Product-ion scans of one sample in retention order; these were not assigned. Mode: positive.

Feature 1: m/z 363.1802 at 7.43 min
Mass:
363.1793 345.1701 299.1638 317.1750 327.1591 271.1695 281.1540 285.1476 303.1578 159.1170 257.1537 157.1013 107.0855 119.0854 197.1329 171.1176 229.1227 145.1015
Height:
100 53 45 33 31 28 22 22 22 21 20 17 17 16 15 15 14 14

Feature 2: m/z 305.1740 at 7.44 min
Mass:
305.1743 287.1642 245.1539 259.1686 241.1589 159.1170 151.0752 157.1012 171.1174 227.1428 199.1486 109.0647 269.1528 145.1015 287.1288 173.0961 203.1069 185.0965
Height:
100 45 33 32 22 19 18 17 17 17 16 15 15 15 14 14 14 14

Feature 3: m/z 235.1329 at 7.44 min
Mass:
179.0705 235.1325 217.1227 189.1277 175.1122 175.0756 147.1170 119.0858 83.0494 171.1169 149.0963 133.1015 105.0701 107.0856 161.0965 151.0755 133.0650 147.0807
Height:
100 56 41 29 28 25 15 15 15 14 12 12 10 10 10 10 10 10

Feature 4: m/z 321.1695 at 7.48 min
Mass:
321.1688 303.1587 257.1541 275.1646 243.1382 229.1593 285.1486 171.1172 261.1488 159.1174 173.1333 109.1012 215.1435 145.1016 175.1114 157.1016 107.0857 119.0856
Height:
100 56 42 36 23 22 21 20 19 19 18 18 18 17 17 17 17 17

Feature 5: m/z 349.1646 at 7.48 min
Mass:
349.1628 331.1529 331.1906 303.1584 313.1794 285.1531 285.1846 257.1539 145.1009 119.0857 121.1011 243.1371 303.1949 229.1224 133.1012 271.1696 157.1016 313.1434
Height:
100 41 37 35 32 29 27 26 22 22 22 20 20 19 19 19 19 18

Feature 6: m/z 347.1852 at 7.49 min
Mass:
347.1846 329.1746 301.1795 283.1689 311.1641 171.1168 107.0859 157.1022 255.1380 241.1592 133.1008 269.1533 287.1640 255.1747 241.1224 159.1170 183.1172 159.0809
Height:
100 33 21 19 18 12 12 11 11 11 10 10 10 9 9 9 9 8

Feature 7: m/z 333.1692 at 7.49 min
Mass:
333.1684 287.1640 315.1589 269.1534 157.1015 145.1014 315.1952 227.1429 171.1173 121.1013 107.0857 185.1326 273.1488 241.1585 159.1171 179.0706 255.1390 119.0858
Height:
100 35 33 25 21 19 19 17 15 14 14 13 13 13 13 13 12 12

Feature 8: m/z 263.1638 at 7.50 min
Mass:
263.1641 147.0806 161.0962 207.1018 203.1432 189.0911 119.0856 245.1538 133.1012 159.1170 185.1326 135.0805 157.1014 163.0755 105.0700 81.0701 143.0856 107.0856
Height:
100 12 10 10 8 8 7 6 6 5 4 4 4 3 3 3 3 3

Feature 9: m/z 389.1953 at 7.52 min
Mass:
389.1945 371.1853 325.1802 353.1753 297.1847 283.1694 343.1918 81.0701 159.1170 133.1015 95.0855 343.1544 145.1016 307.1696 185.0966 121.1011 183.1170 199.1112
Height:
100 22 15 13 11 10 10 9 9 8 8 8 8 8 8 8 7 7

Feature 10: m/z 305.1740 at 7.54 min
Mass:
305.1738 287.1639 259.1693 245.1534 171.1169 269.1537 159.1168 157.1014 287.1277 151.0756 227.1430 241.1584 133.1011 185.1322 109.0651 107.0856 145.1016 119.0857
Height:
100 56 38 28 22 19 17 17 17 16 15 15 15 15 15 15 14 14

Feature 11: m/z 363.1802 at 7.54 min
Mass:
363.1790 345.1694 299.1638 317.1742 327.1587 271.1686 281.1537 285.1479 119.0857 253.1596 121.1012 303.1586 159.1168 161.0963 183.1168 257.1534 107.0858 201.1270
Height:
100 49 35 28 24 21 18 17 15 14 14 14 13 13 13 13 13 13

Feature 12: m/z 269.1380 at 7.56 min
Mass:
177.0912 135.0806 205.0862 159.0807 219.1020 237.1125 131.0857 149.0963 145.0648 187.0756 163.0755 117.0701 133.0648 93.0699 209.1176 107.0856 105.0702 121.0650
Height:
100 81 55 18 16 16 15 15 12 11 10 9 7 5 5 5 4 4

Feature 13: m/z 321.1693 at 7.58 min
Mass:
321.1677 303.1583 257.1536 275.1639 285.1478 215.1437 179.1065 119.0856 121.1010 93.0698 133.1012 107.0856 159.1172 149.0963 289.1418 135.0806 161.0964 229.1595
Height:
100 23 17 15 13 11 9 9 9 9 9 9 8 8 8 8 8 8

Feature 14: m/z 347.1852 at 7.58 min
Mass:
347.1848 329.1745 283.1692 301.1795 255.1750 107.0855 311.1638 287.1642 145.1018 269.1530 84.0810 211.1480 273.1845 121.1013 171.1170 119.0855 95.0855 157.1014
Height:
100 44 30 28 19 17 16 16 15 13 13 13 13 13 12 12 12 11

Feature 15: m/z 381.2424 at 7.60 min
Mass:
173.0962 145.1012 107.0855 363.1831 123.0807 161.0963 119.0854 345.1701 95.0493 183.1171 317.1751 93.0700 157.1015 159.1170 105.0700 133.1015 299.1641 147.0804
Height:
100 95 82 80 73 73 72 69 68 68 67 64 62 60 59 58 58 58

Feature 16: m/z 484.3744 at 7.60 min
Mass:
367.2958 76.0396 484.3755 118.0862 296.2572 100.0394 95.0853 81.0699 129.0662 109.1013 118.0503 123.1167 447.3466 83.0857 467.3439 167.0705 351.1639 203.1067
Height:
100 39 38 24 23 15 12 10 8 8 3 3 2 2 2 2 1 1

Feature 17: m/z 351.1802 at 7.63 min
Mass:
351.1791 333.1697 287.1639 315.1583 305.1740 133.1011 231.1378 315.1961 107.0855 95.0857 189.1277 269.1535 185.1330 333.2071 157.1012 159.1171 151.0754 149.0963
Height:
100 76 62 47 44 42 40 40 39 37 36 36 35 33 31 30 30 29

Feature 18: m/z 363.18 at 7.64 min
Mass:
363.1793 345.1701 299.1638 327.1585 317.1745 119.0856 257.1535 271.1687 243.1390 285.1480 303.1589 133.1012 171.1171 281.1534 107.0855 121.1013 131.0855 345.2066
Height:
100 38 29 29 24 20 19 18 18 16 16 15 15 14 14 14 13 13

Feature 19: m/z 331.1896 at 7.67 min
Mass:
331.1894 313.1794 285.1849 295.1689 271.1690 187.1120 157.1015 211.1128 229.1222 267.1734 145.1014 285.1485 119.0857 225.1275 185.1325 177.0909 313.1425 183.1167
Height:
100 25 12 10 9 7 7 7 6 6 6 6 6 6 6 6 5 5

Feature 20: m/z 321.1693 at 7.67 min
Mass:
321.1682 303.1584 257.1542 285.1490 275.1642 215.1431 261.1487 133.1013 303.1955 229.1585 119.0858 145.1016 243.1387 173.1328 173.0963 95.0856 159.1171 159.0810
Height:
100 43 25 22 21 18 17 14 13 13 13 12 12 12 12 12 12 11

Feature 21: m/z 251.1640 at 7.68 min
Mass:
177.0911 251.1636 135.0804 191.1431 233.1539 121.1013 205.1589 107.0857 149.0962 187.1485 145.1013 95.0856 137.0962 173.1323 215.1436 93.0699 131.0857 159.0807
Height:
100 36 27 20 19 19 18 18 17 17 15 12 11 11 10 10 10 10

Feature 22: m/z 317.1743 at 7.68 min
Mass:
317.1743 219.1020 197.1327 299.1640 215.1436 155.0856 157.1013 271.1692 299.2000 267.1378 285.1494 239.1443 97.0648 143.0856 131.0860 107.0858 171.1168 257.1564
Height:
100 35 34 31 31 26 24 23 21 17 17 17 16 16 14 14 13 13

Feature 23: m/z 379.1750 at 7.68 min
Mass:
379.1737 361.1620 333.1694 315.1587 107.0856 171.1165 119.0858 133.1014 319.1535 185.1326 315.1958 269.1543 343.1906 121.1014 95.0856 343.1549 157.1015 161.0959
Height:
100 35 30 30 29 25 25 25 24 24 23 23 22 22 22 22 21 21

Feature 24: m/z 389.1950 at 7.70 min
Mass:
389.1947 371.1855 325.1795 343.1908 297.1850 283.1684 161.0964 311.1644 353.1750 145.1013 121.1013 171.1167 133.1014 371.1471 119.0857 95.0856 329.1760 107.0857
Height:
100 20 17 13 9 8 8 8 8 8 5 5 5 5 4 4 4 4

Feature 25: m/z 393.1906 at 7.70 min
Mass:
393.1906 375.1795 329.1760 81.0702 107.0858 109.1014 133.1016 121.1013 357.1690 93.0702 159.1172 357.2078 185.1329 361.1643 173.0962 119.0857 109.0649 95.0858
Height:
100 57 34 34 31 30 28 28 28 27 25 24 24 23 23 22 22 21

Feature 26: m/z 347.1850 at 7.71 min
Mass:
347.1847 329.1747 283.1691 301.1796 107.0855 311.1644 133.1010 157.1013 135.0805 183.1177 84.0810 273.1848 269.1537 159.1170 95.0857 119.0857 287.1640 227.1431
Height:
100 43 24 23 18 18 15 13 12 11 11 11 11 11 10 10 10 10

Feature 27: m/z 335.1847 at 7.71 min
Mass:
335.1844 271.1695 317.1746 289.1793 299.1639 187.1119 317.1376 107.0854 145.1018 157.1018 271.1333 201.1279 159.1171 243.1748 257.1540 119.0857 109.0649 289.1437
Height:
100 59 58 35 34 27 25 24 23 23 23 22 21 21 20 20 20 20

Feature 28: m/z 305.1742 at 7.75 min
Mass:
305.1739 287.1641 205.1224 163.0756 245.1536 259.1697 135.0805 241.1591 157.1008 203.1068 229.1226 133.1011 173.1325 161.0964 187.1119 107.0859 269.1538 159.1173
Height:
100 45 32 25 24 19 16 14 14 14 13 13 13 13 13 12 12 12

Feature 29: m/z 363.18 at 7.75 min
Mass:
363.1790 345.1699 317.1748 299.1638 327.1600 271.1697 243.1375 345.2078 257.1542 145.1013 133.1015 119.0856 285.1493 303.1589 253.1590 105.0701 159.1168 173.0965
Height:
100 40 31 30 23 20 17 17 17 14 14 14 14 14 13 12 12 12

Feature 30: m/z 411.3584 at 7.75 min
Mass:
393.3483 411.3586 375.3377 239.2121 95.0857 81.0702 109.1013 135.1169 363.3377 107.0857 322.3104 304.2989 121.1014 93.0701 123.1167 149.1329 324.3264 119.0860
Height:
100 92 47 44 26 24 18 15 15 14 13 13 12 11 8 8 7 7

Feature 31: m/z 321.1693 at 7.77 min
Mass:
321.1678 303.1586 257.1539 275.1640 285.1487 261.1483 159.1173 243.1384 145.1014 119.0858 303.1951 133.1011 171.1168 215.1436 197.1326 157.1015 173.1327 109.0648
Height:
100 17 11 11 11 9 8 8 8 7 7 6 6 6 6 5 5 5

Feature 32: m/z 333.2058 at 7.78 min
Mass:
109.1013 163.0756 333.2054 135.0805 315.1587 107.0856 315.1960 287.1640 269.1538 137.0961 127.1116 81.0700 105.0700 93.0699 133.1011 227.1439 171.1168 119.0859
Height:
100 16 15 15 7 7 6 5 5 4 4 3 3 3 3 3 3 3

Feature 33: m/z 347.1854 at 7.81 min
Mass:
347.1844 193.0859 329.1747 283.1695 301.1793 311.1641 171.1170 287.1636 269.1539 157.1023 105.0700 121.1012 107.0856 119.0857 185.1331 147.0807 135.0806 255.1749
Height:
100 63 42 27 24 19 17 17 15 15 12 12 12 12 12 12 11 11

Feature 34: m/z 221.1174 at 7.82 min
Mass:
221.1174 177.1276 161.0963 175.1119 203.1068 135.0805 119.0856 133.1013 179.1066 185.0962 137.0599 137.0961 109.0650 163.0758 165.0547 105.0701 147.1168 143.0859
Height:
100 67 50 35 33 29 27 22 21 16 15 14 14 11 11 10 9 9

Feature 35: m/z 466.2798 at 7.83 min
Mass:
448.2700 466.2811 102.0551 142.0865 234.1497 84.0446 124.0757 222.1496 128.0707 119.0858 125.0601 159.1178 107.0856 133.1016 85.0651 163.1349 95.0858 171.1163
Height:
100 74 15 10 9 8 8 5 3 3 3 2 1 1 1 1 1 1

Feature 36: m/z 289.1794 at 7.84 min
Mass:
151.0756 109.0649 289.1799 213.1282 271.1696 95.0492 109.1014 185.1328 175.0754 229.1225 243.1380 201.1280 171.1172 229.1593 187.1119 243.1748 135.0805 157.1012
Height:
100 49 38 21 19 18 13 10 9 8 8 8 8 8 8 8 8 8

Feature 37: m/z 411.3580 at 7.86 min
Mass:
393.3480 411.3585 375.3374 239.2121 95.0856 81.0701 109.1013 304.2993 375.2156 322.3104 363.3372 135.1170 121.1013 107.0856 93.0700 86.0966 149.1326 123.1170
Height:
100 70 45 28 26 24 19 17 16 14 14 13 12 12 10 9 8 7

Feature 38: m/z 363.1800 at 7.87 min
Mass:
363.1789 345.1698 299.1639 327.1587 317.1747 285.1482 83.0495 331.1526 271.1696 281.1531 197.1330 133.1013 121.1013 345.2068 105.0698 119.0856 257.1532 199.1120
Height:
100 55 33 30 24 20 20 17 16 15 14 14 14 14 14 14 14 13

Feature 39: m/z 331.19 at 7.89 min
Mass:
331.1889 313.1792 285.1842 207.1012 125.0963 107.0856 313.1429 133.1011 183.1167 157.1012 295.1687 285.1479 271.1695 171.1170 105.0700 95.0856 271.1318 177.0909
Height:
100 20 14 13 11 10 10 9 9 8 8 8 8 7 7 7 7 7

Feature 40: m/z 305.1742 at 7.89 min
Mass:
305.1736 287.1640 245.1536 259.1694 178.0989 241.1590 227.1436 157.1011 245.1159 159.1174 203.1438 269.1526 171.1171 185.1322 145.1009 119.0854 287.1283 199.1118
Height:
100 50 38 30 26 22 21 21 21 17 16 16 15 15 15 15 14 14

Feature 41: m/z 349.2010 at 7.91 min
Mass:
349.2001 331.1905 313.1796 285.1847 331.1528 303.1634 303.1950 285.1487 289.1790 171.1167 151.0757 159.1171 133.1015 313.1428 145.1012 201.1275 109.1014 289.1430
Height:
100 49 33 28 25 24 23 21 21 19 19 17 17 17 17 16 16 15

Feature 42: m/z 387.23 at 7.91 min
Mass:
86.0966 356.1909 387.2259 84.0810 157.1012 369.1677 143.0856 369.2058 107.0857 121.1014 145.1011 341.1736 295.1683
Height:
100 10 8 2 2 2 2 1 1 1 1 1 1

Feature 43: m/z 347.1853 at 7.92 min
Mass:
347.1844 329.1748 301.1798 283.1692 199.1125 119.0857 287.1638 311.1648 241.1596 145.1014 255.1741 107.0857 269.1534 329.1372 135.0803 157.1014 105.0701 171.1169
Height:
100 45 26 23 15 13 13 12 12 11 11 10 10 10 10 9 9 9

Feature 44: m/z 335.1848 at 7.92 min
Mass:
335.1844 317.1750 289.1793 271.1696 299.1635 317.1385 257.1541 145.1017 133.1013 233.1182 261.1479 107.0858 95.0857 109.1012 119.0857 187.1120 173.1326 157.1018
Height:
100 56 43 42 33 33 28 28 26 26 25 24 23 23 22 22 21 21

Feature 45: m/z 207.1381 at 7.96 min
Mass:
85.0286 123.1169 207.1380 147.0809 81.0703 119.0856 147.1170 161.0964 105.0700 189.1278 133.1012 165.1280 151.0756 121.1013 123.0804 161.1328 109.0649 189.0912
Height:
100 64 13 6 6 5 5 4 4 4 3 3 3 3 3 3 3 2

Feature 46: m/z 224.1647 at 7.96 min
Mass:
224.1648 206.1541 164.1071 152.1071 155.9746 178.1225 113.9636 200.9719 163.0992 159.9691 177.9566 141.9588 150.0909 136.0758 148.0759 131.9745 124.0760 180.1387
Height:
100 69 20 4 4 3 3 3 3 3 3 2 2 2 2 1 1 1

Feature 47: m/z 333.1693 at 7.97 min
Mass:
333.1680 287.1640 315.1583 269.1534 315.1961 107.0856 297.1850 297.1482 159.1169 171.1168 185.1326 133.1015 105.0700 227.1433 109.0649 119.0857 145.1015 135.0807
Height:
100 50 29 19 18 14 14 14 13 13 12 12 11 11 11 11 11 11

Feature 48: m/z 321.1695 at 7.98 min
Mass:
321.1684 303.1586 275.1641 257.1530 145.1014 133.1016 119.0857 285.1482 93.0700 159.1165 229.1591 243.1376 215.1438 261.1489 121.1011 107.0856 83.0494 161.0962
Height:
100 62 38 35 25 25 23 22 22 22 21 20 20 19 19 17 16 16

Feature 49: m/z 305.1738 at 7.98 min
Mass:
305.1737 287.1640 259.1695 245.1530 151.0758 157.1011 119.0855 199.1489 241.1599 171.1167 175.0752 107.0856 287.1277 131.0858 231.1385 269.1534 187.1120 145.1016
Height:
100 46 35 24 20 19 16 16 15 15 14 14 14 14 14 13 13 13

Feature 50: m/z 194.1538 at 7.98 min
Mass:
194.1541 135.0441 107.0492 83.0858 166.1593 149.0599
Height:
100 22 1 1 1 1

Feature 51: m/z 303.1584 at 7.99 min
Mass:
303.1580 285.1490 257.1538 159.1166 243.1386 173.0967 197.1326 201.1274 157.1015 171.1170 211.1490 285.1848 243.1001 107.0857 187.1120 161.0961 239.1438 145.1011
Height:
100 25 23 17 17 16 16 15 14 14 14 14 13 13 13 12 11 11

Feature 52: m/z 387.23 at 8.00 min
Mass:
86.0966 356.1912 387.2289 84.0810 107.0854 143.0858 119.0855 157.1016 369.1691 369.2067 131.0856 145.1013 109.0650 179.0627 323.1641
Height:
100 11 8 2 2 2 2 2 2 1 1 1 1 1 1

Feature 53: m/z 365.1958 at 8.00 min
Mass:
347.1859 365.1985 301.1795 329.1737 273.1852 121.1013 283.1681 319.1902 159.1170 171.1171 269.1541 217.1233 133.1015 107.0857 147.1168 287.1642 125.0598 93.0700
Height:
100 90 69 65 49 43 43 38 36 33 31 31 30 29 29 29 28 28

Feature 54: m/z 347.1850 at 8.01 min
Mass:
347.1850 329.1746 291.1235 301.1796 283.1693 157.1015 311.1635 171.1170 119.0854 107.0854 269.1537 287.1642 199.1119 255.1752 241.1600 159.1170 135.0805 205.1225
Height:
100 30 22 20 17 12 12 11 11 11 10 10 10 9 9 8 8 8

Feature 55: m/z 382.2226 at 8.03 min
Mass:
347.1858 365.1967 301.1792 319.1899 291.1950 273.1849 195.1382 283.1698 125.0597 217.1228 139.0755 147.1170 255.1740 245.1175 81.0701 135.1169 161.1326 329.1740
Height:
100 49 25 21 19 19 9 9 8 7 7 7 7 5 5 4 4 3

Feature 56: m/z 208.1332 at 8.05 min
Mass:
208.1335 84.9599 143.9970 102.9703 120.9809 125.9864 165.0783 162.0078 167.0123 149.0600 124.0758 138.9915
Height:
100 48 23 13 9 6 3 2 1 1 1 1

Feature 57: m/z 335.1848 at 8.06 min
Mass:
335.1841 317.1749 271.1692 299.1644 289.1797 317.1387 93.0701 171.1170 119.0858 257.1546 145.1013 229.1594 159.1172 229.1224 289.1429 197.1325 201.1283 271.1328
Height:
100 47 38 31 29 26 25 25 21 21 21 20 20 20 20 18 18 18

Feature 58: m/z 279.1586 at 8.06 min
Mass:
279.1588 261.1486 145.1015 201.1276 219.1382 233.1536 187.1122 173.1327 173.0958 215.1430 135.0807 159.1172 133.1014 191.1068 177.0914 123.0808 119.0857 95.0857
Height:
100 58 35 35 34 27 26 25 23 22 21 18 18 18 18 17 17 16

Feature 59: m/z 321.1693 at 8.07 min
Mass:
321.1688 303.1587 275.1646 257.1538 159.1170 303.1953 285.1485 147.1171 145.1016 95.0856 121.1013 187.1121 161.0962 229.1594 93.0700 109.0651 261.1482 173.1327
Height:
100 41 39 35 28 26 24 22 22 22 21 21 20 19 19 19 19 19

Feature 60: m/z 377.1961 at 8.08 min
Mass:
377.1945 243.1385 359.1864 331.1907 341.1761 133.1015 121.1011 107.0857 299.1639 81.0702 285.1841 119.0859 313.1801 159.1171 109.0653 147.1169 97.0649 313.1432
Height:
100 70 40 25 21 20 20 18 18 18 17 17 16 16 16 16 16 16

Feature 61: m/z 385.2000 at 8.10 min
Mass:
86.0966 356.1915 341.2115 323.2011 84.0810 369.1696 119.0857 369.2096 157.1010 323.1648 105.0702 95.0858 159.1169 143.0859 161.0967 131.0861 341.1747 327.1945
Height:
100 13 4 3 3 3 3 3 2 2 1 1 1 1 1 1 1 1

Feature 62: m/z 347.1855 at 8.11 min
Mass:
347.1851 329.1747 301.1794 283.1693 311.1638 171.1170 159.1170 241.1595 95.0856 157.1015 241.1229 287.1645 255.1746 269.1532 133.1015 131.0858 315.1255 121.1014
Height:
100 42 27 21 18 15 14 13 13 13 12 12 12 12 12 11 11 11

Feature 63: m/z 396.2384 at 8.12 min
Mass:
83.0493 165.0913 179.1432 95.0856 95.0493 139.1118 107.0856 163.1116 121.1015 396.2388 123.0805 378.2281 115.0757 140.1070 360.2178 161.0963 143.0705 355.1522
Height:
100 52 31 26 20 20 18 17 16 15 14 14 12 12 11 11 10 9

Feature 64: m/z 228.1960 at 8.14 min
Mass:
95.0856 175.1484 109.1013 81.0701 83.0857 97.1013 193.1589 133.1013 119.0857 228.1973 147.1171 93.0700 151.1482 111.0805 123.1169 107.0856 149.1328 105.0701
Height:
100 77 69 42 36 28 27 26 22 15 14 14 13 11 11 11 9 9

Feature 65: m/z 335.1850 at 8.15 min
Mass:
335.1841 317.1746 271.1696 289.1796 299.1633 243.1381 121.1013 119.0857 173.1327 157.1013 107.0858 149.0962 175.1123 201.1271 133.1015 299.1996 145.1013 289.1440
Height:
100 43 27 26 26 21 18 18 17 17 17 17 17 16 16 16 16 15

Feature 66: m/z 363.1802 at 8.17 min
Mass:
363.1791 345.1695 299.1642 317.1750 145.1013 327.1591 107.0858 285.1478 345.2057 171.1169 173.0960 271.1698 119.0857 93.0700 257.1534 299.2006 133.1014 197.1327
Height:
100 46 35 28 28 25 23 22 21 20 20 19 18 17 17 17 16 16

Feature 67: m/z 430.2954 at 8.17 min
Mass:
430.2957 96.0809 112.0758 109.0650 95.0492 93.0700 121.0649 107.0857 124.0759 81.0337 121.1014 109.1013 119.0858 126.0915 95.0856 81.0575 81.0701 105.0700
Height:
100 81 72 16 14 12 11 10 9 9 8 8 8 7 7 6 6 6

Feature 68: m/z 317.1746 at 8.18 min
Mass:
317.1742 271.1694 299.1642 257.1538 253.1577 183.1169 171.1169 161.0959 119.0858 299.2005 239.1433 225.1643 133.1014 197.1330 281.1537 121.1011 211.1488 159.1170
Height:
100 43 39 15 15 15 15 14 14 14 13 12 11 11 11 11 11 11

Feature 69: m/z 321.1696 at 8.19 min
Mass:
321.1690 303.1590 275.1643 261.1492 257.1532 285.1484 243.1382 201.1276 119.0857 145.1013 159.1172 303.1956 121.1015 133.1015 107.0855 173.1328 187.1119 229.1598
Height:
100 74 38 37 36 29 26 26 25 25 24 24 24 23 23 23 22 21

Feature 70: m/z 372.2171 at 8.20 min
Mass:
372.2213 354.2077 199.1479 336.1970 331.1532 331.1898 326.2133 107.0859 83.0857 194.1815 274.9998 308.2021 238.1319 105.0700 249.2226 241.9345 179.9190
Height:
100 21 11 9 6 3 3 2 2 2 2 2 2 2 1 1 1

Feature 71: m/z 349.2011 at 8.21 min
Mass:
349.2006 331.1906 313.1798 285.1845 331.1539 107.0857 81.0702 187.1120 303.1955 95.0857 133.1016 243.1390 271.1694 119.0859 289.1801 109.1015 173.0966 243.1745
Height:
100 39 29 27 25 20 19 19 19 19 18 18 17 17 17 16 16 16

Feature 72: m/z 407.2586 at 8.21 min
Mass:
407.2586 95.0493 145.1014 157.1015 119.0858 105.0700 171.1170 93.0701 159.1168 143.0865 199.1125 81.0703 107.0859 135.0808 133.1018 203.1435 123.0806 147.0804
Height:
100 27 27 26 26 23 22 19 18 18 16 16 15 15 15 15 15 14

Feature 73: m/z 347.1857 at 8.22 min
Mass:
347.1848 329.1749 301.1797 283.1689 311.1642 287.1649 157.1012 107.0859 161.0965 269.1536 119.0859 159.1171 171.1174 185.0964 227.1069 241.1585 81.0702 105.0701
Height:
100 41 27 24 16 15 14 13 12 11 11 11 11 10 10 10 9 9

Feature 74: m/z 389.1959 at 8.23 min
Mass:
149.0237 86.0967 373.2027 167.0335 355.1910 327.1962 119.0861 159.1173 145.1014 313.1796 121.1015 157.1020 81.0701 299.1998 345.2078 373.1621 133.1013 175.1122
Height:
100 12 8 8 6 6 4 4 4 4 4 3 2 2 2 2 2 2

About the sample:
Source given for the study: environmental samples
Mass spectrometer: Q Exactive
Sample: extract: PPL solid-phase extraction, methanol elution; material: seawater dissolved organic matter; method: C18 reverse phase, positive ESI, Q Exactive
Project: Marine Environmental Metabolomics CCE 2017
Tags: Metabolomics, Dissolved Organic Matter, DOM, Environmental Metabolomics
Repository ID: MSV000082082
